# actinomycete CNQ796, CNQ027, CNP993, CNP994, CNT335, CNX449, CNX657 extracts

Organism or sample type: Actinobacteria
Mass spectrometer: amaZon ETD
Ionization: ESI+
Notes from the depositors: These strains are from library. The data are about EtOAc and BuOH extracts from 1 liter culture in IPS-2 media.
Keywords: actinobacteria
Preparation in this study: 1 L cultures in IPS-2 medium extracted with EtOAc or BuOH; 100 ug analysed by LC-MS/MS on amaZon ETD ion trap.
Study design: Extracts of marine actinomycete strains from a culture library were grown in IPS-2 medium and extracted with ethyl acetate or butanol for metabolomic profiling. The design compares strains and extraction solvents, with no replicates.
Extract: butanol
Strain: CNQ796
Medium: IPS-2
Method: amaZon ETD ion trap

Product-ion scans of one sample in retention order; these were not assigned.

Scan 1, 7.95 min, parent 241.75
111.60:0.094
177.84:0.080
179.18:0.074
181.17:0.081
197.17:0.306
199.22:0.081
204.21:0.210
205.21:0.400
212.12:0.082
212.94:0.067
221.13:0.083
222.23:0.248
222.39:0.108
223.32:0.479
224.22:0.236
225.25:1.000
225.51:0.162
226.21:0.392

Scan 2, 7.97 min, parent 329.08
182.18:0.320
185.23:0.168
190.21:0.176
213.26:0.255
217.26:0.158
255.24:0.171
283.19:0.189
284.04:0.253
290.98:0.215
292.24:0.257
293.20:0.208
307.00:0.150
310.19:1.000
311.15:0.253
312.17:0.605
313.26:0.564
324.13:0.157
329.27:0.161

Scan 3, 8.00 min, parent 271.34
157.40:0.312
183.24:0.280
190.16:0.568
195.22:0.359
210.26:0.325
211.29:0.694
215.15:0.305
216.13:0.270
227.14:0.389
232.17:0.283
234.09:0.354
235.11:0.731
247.82:0.341
252.11:0.719
253.21:1.000
253.47:0.499
254.25:0.719
255.09:0.571

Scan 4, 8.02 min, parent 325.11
191.22:0.113
236.11:0.124
278.18:0.236
283.10:0.185
285.40:0.216
286.07:0.192
288.01:0.205
288.95:0.259
290.13:0.182
293.21:0.170
297.04:0.166
302.89:0.186
306.02:0.217
307.10:1.000
307.40:0.157
308.07:0.471
309.14:0.193
320.01:0.134

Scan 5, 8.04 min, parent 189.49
102.52:0.184
106.40:0.039
113.38:0.055
115.50:0.171
119.76:0.090
128.58:0.141
144.46:0.067
146.37:0.109
147.23:0.084
165.12:0.094
167.40:0.069
170.36:0.288
171.28:0.287
172.03:0.163
173.10:1.000
173.39:0.259
174.13:0.168
189.13:0.081

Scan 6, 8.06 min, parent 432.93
300.31:0.173
301.17:0.384
302.25:0.210
319.18:0.254
344.24:0.239
345.04:0.203
371.18:0.212
379.75:0.177
382.13:0.162
395.43:0.586
396.16:0.148
397.03:0.280
413.36:1.000
414.38:0.424
415.34:0.435
416.16:0.230
417.22:0.459
423.17:0.210

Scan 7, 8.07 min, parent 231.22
141.44:0.422
155.38:0.147
171.38:0.226
172.27:0.193
172.89:0.214
174.25:0.206
183.78:0.212
185.12:0.645
185.78:0.295
187.11:0.264
188.20:0.244
190.09:0.167
207.14:0.404
212.30:0.513
213.21:1.000
213.41:0.161
214.24:0.443
215.11:0.221

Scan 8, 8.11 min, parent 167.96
109.66:0.074
121.34:0.077
123.48:1.000
123.79:0.148
124.13:0.052
126.34:0.437
127.73:0.086
129.75:0.084
131.42:0.100
131.63:0.102
133.44:0.077
139.41:0.120
141.20:0.071
144.32:0.106
149.37:0.235
151.33:0.219

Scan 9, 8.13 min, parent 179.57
105.62:0.033
120.49:0.037
136.41:0.027
137.43:1.000
137.75:0.041
138.28:0.099
139.38:0.025
148.40:0.050
159.38:0.075
160.37:0.047
161.34:0.254
161.54:0.038
162.25:0.186
163.07:0.066
164.38:0.035
168.26:0.041
171.14:0.037
179.75:0.025

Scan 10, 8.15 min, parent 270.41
116.48:0.233
189.11:0.176
190.16:0.278
211.27:0.493
225.24:0.224
226.17:0.147
227.09:0.193
229.17:0.207
232.73:0.190
233.18:0.331
234.20:0.280
235.09:0.228
239.16:0.273
251.23:0.827
251.51:0.232
252.16:0.444
253.22:1.000
254.32:0.236

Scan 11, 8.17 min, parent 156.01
113.26:0.289
114.63:0.246
115.68:0.064
116.27:0.320
119.51:0.616
121.50:0.101
128.55:1.000
129.39:0.095
137.32:0.251
138.36:0.287
139.31:0.735
140.42:0.166
141.38:0.069
146.37:0.188
148.58:0.210
149.25:0.087

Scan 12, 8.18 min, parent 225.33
154.37:0.255
178.23:0.162
182.20:0.145
183.13:0.859
187.03:0.312
188.08:0.202
193.24:0.417
194.24:0.162
197.38:0.133
205.07:0.103
206.18:0.669
207.17:1.000
208.15:0.177
209.10:0.630
209.50:0.173
210.20:0.105
211.03:0.149
225.13:0.155

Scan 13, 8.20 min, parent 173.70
115.45:0.125
121.63:0.139
127.44:1.000
128.60:0.190
132.29:0.498
137.01:0.103
138.38:0.172
141.26:0.248
143.30:0.862
143.63:0.268
144.40:0.147
145.30:0.264
150.22:0.282
154.28:0.209
155.49:0.165
156.46:0.537
158.19:0.535
159.28:0.161

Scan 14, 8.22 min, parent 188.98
102.70:0.064
120.77:0.088
127.44:0.183
131.13:0.068
143.30:0.070
144.41:0.053
145.44:0.056
147.29:0.074
149.18:0.081
149.76:0.062
160.63:0.098
162.17:0.066
169.34:0.176
170.39:0.501
171.22:0.158
172.20:0.152
173.16:1.000
174.20:0.086

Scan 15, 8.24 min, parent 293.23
108.76:0.111
156.63:0.116
210.00:0.190
217.07:0.095
230.23:0.174
239.98:0.117
246.21:0.099
247.23:0.357
249.25:0.210
257.13:0.175
258.07:0.132
264.88:0.111
270.00:0.103
272.02:0.121
274.09:0.578
275.17:0.557
276.26:1.000
279.99:0.174

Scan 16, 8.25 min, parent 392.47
149.20:0.204
227.47:0.209
260.97:0.557
279.19:1.000
301.00:0.182
350.01:0.237
355.09:0.347
356.15:0.204
359.25:0.444
360.36:0.251
365.07:0.191
370.79:0.193
372.98:0.282
373.30:0.185
374.15:0.550
375.17:0.371
376.18:0.771
383.13:0.207

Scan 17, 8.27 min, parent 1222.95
715.96:0.028
878.09:0.095
879.02:0.018
1040.11:0.301
1040.40:0.029
1041.14:0.046
1222.89:1.000
1223.18:0.245

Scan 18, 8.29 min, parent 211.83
155.39:0.155
161.20:0.224
165.23:0.228
167.15:0.219
171.17:0.242
173.23:0.822
173.40:0.155
174.22:0.346
176.16:0.412
179.15:0.476
181.61:0.220
183.21:0.720
192.20:0.331
193.31:1.000
194.34:0.458
195.23:0.454
200.01:0.300
210.00:0.155

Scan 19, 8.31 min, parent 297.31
167.01:0.237
209.18:0.371
211.23:0.221
217.16:1.000
218.04:0.163
235.23:0.228
253.08:0.159
254.02:0.257
260.03:0.294
261.14:0.261
262.08:0.170
263.38:0.162
273.98:0.258
274.98:0.543
278.13:0.652
279.26:0.653
281.21:0.421
289.13:0.183

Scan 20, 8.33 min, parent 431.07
231.16:0.152
297.92:0.150
318.99:0.233
320.91:0.284
331.13:0.159
340.13:0.241
343.16:0.314
348.74:0.225
393.30:0.348
395.42:0.559
395.95:0.148
411.37:0.650
412.24:0.516
413.40:1.000
414.18:0.194
416.13:0.253
418.27:0.150
424.76:0.249

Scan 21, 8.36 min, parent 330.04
199.25:0.293
211.12:0.264
213.34:0.511
255.31:0.238
256.74:0.319
266.26:0.320
285.23:0.249
291.01:0.413
293.09:0.557
293.88:0.436
295.15:0.427
301.19:0.311
310.19:0.569
311.09:1.000
312.22:0.663
313.24:0.568
313.40:0.311
314.09:0.294

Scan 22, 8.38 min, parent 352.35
217.26:0.039
245.26:0.046
246.51:0.035
251.26:0.035
261.25:0.035
290.02:0.058
307.94:0.036
309.78:0.039
323.05:0.045
329.36:1.000
329.80:0.035
330.39:0.188
330.76:0.037
331.44:0.064
333.08:0.129
334.22:0.049
335.19:0.068
339.38:0.040

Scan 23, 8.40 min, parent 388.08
284.34:0.381
291.13:0.276
297.07:0.385
298.31:0.365
298.98:1.000
301.04:0.525
306.33:0.335
310.15:0.284
325.13:0.294
340.30:0.305
341.18:0.456
350.97:0.805
352.03:0.384
353.08:0.626
369.15:0.728
370.05:0.559
371.29:0.330
372.16:0.351

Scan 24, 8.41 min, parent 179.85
120.51:0.046
123.51:0.050
129.50:0.032
133.37:0.038
137.45:1.000
137.78:0.265
138.33:0.155
138.57:0.068
140.15:0.027
142.21:0.101
147.28:0.047
149.62:0.030
151.31:0.062
156.76:0.043
161.33:0.217
162.14:0.129
163.25:0.084
164.19:0.028

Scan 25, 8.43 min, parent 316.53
196.25:0.161
203.22:0.182
212.26:0.149
225.11:0.272
227.25:0.494
227.44:0.288
234.13:0.163
255.19:0.149
272.35:0.218
279.11:0.190
281.15:0.212
282.26:0.169
297.14:0.518
298.19:0.693
299.30:1.000
301.18:0.224
306.06:0.212
307.26:0.172

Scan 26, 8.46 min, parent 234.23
104.58:0.059
106.88:0.083
108.51:0.044
111.51:0.115
117.76:0.060
170.10:0.081
188.27:0.210
189.11:0.199
190.15:0.140
198.29:0.421
199.02:0.062
208.28:0.054
211.09:0.052
215.18:0.177
216.18:1.000
216.46:0.137
217.15:0.161
218.08:0.066

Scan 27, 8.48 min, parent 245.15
128.63:0.187
156.44:0.302
187.88:0.204
198.77:0.186
199.30:0.467
200.13:0.277
201.14:0.436
203.05:0.324
207.65:0.185
214.04:0.477
217.31:0.364
224.22:0.225
226.24:0.754
227.03:1.000
228.19:0.422
229.24:0.412
230.06:0.244
235.85:0.301

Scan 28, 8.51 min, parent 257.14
103.56:0.260
139.29:0.336
155.15:0.225
183.25:0.250
210.30:0.416
215.28:0.240
218.19:0.253
219.29:0.267
220.19:0.927
220.87:0.365
233.23:0.288
236.03:0.289
238.22:1.000
239.08:0.846
239.53:0.327
240.30:0.389
241.14:0.337
241.98:0.490

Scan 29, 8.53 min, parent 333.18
199.03:0.235
231.03:0.211
236.17:0.159
242.13:0.190
243.13:0.198
274.05:0.351
286.11:0.184
287.22:0.213
290.25:0.157
307.04:0.211
313.30:0.170
314.19:1.000
315.15:0.374
315.65:0.217
316.17:0.703
317.09:0.367
323.39:0.226
324.01:0.159

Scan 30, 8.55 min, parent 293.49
221.12:0.234
233.26:0.336
237.22:0.381
248.05:0.326
249.23:0.603
251.26:0.213
257.13:0.274
262.03:0.231
264.07:0.213
265.12:0.300
269.19:0.244
270.25:0.233
271.09:0.228
274.02:0.350
275.17:1.000
276.01:0.683
276.35:0.302
277.01:0.296
